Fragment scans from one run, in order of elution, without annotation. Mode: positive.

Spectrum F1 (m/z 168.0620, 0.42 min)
84.9587:14  96.0543:5  111.9395:4  124.0499:100  125.0527:8
142.0603:4  148.0411:4  149.0468:5  150.0286:26

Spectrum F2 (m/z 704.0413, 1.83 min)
602.0193:4  644.0115:100  645.0112:17

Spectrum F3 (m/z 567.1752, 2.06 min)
124.0070:6  259.0755:100  260.0769:11  277.0856:47  278.0851:10
281.0753:6  309.0839:14  312.0655:5  344.1296:15  479.1946:7

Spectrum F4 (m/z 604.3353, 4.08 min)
89.0588:3  133.0868:3  601.3287:3  604.3376:100

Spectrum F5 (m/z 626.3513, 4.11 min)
394.9732:3  477.0009:4  478.9922:3  541.0106:11  542.0008:3
559.0189:4  622.0304:3  623.0321:100  624.0330:28  626.3468:51

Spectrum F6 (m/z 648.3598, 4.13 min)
142.9372:2  166.0894:3  177.1120:2  528.3257:4  645.8539:3
648.3613:100

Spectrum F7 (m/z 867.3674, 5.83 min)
453.1677:100  454.1716:31  455.1686:12

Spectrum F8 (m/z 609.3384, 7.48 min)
607.3264:10  609.3407:100

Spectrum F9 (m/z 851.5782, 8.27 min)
851.5717:100

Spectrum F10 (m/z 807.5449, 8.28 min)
807.5449:100

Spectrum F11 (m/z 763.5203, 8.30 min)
763.5178:100

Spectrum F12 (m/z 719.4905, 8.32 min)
719.4916:100  719.7728:11

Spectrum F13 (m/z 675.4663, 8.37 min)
311.2939:1  419.2374:1  675.4659:100

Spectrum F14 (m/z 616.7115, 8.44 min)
311.2909:10  331.9536:12  393.9720:25  413.9730:15  455.9872:19
475.9955:19  477.9921:37  540.0056:100  558.0178:27  616.7111:84

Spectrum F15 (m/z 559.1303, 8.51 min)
558.0081:13  558.3429:12  558.6777:7  559.0239:3  559.1301:100
559.4180:2

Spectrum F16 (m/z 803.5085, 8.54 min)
311.2896:8  803.5051:100

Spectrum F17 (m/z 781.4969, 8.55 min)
311.2932:6  781.4940:100

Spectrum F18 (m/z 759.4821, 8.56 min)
311.2969:6  312.2983:5  759.4781:100

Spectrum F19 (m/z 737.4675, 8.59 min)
128.9525:3  311.2958:3  737.4689:100

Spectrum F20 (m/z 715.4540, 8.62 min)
311.2922:5  715.4534:100

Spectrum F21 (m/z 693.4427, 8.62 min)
311.2964:4  693.4399:100

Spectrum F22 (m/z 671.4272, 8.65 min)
133.0856:5  671.4260:100

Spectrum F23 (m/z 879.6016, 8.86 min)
879.6029:100

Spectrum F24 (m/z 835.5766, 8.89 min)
311.2973:1  835.5759:100

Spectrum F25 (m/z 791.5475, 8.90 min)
791.3876:1  791.4301:1  791.5511:100

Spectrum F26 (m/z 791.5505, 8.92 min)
791.5498:100

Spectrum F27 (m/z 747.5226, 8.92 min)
126.9522:1  747.5239:100

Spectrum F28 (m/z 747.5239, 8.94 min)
747.5235:100

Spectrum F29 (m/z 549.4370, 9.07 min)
311.2902:100  483.3605:58

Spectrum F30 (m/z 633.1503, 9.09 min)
287.0031:1  300.0579:1  357.0750:1  373.0948:1  633.1497:100

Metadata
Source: Homo sapiens
Acquired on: maXis
Sample: method: C18 RP-UHPLC, positive, Bruker maXis Impact; treatment: after probiotic supplement; material: urine; clinical group: pregnant
Title: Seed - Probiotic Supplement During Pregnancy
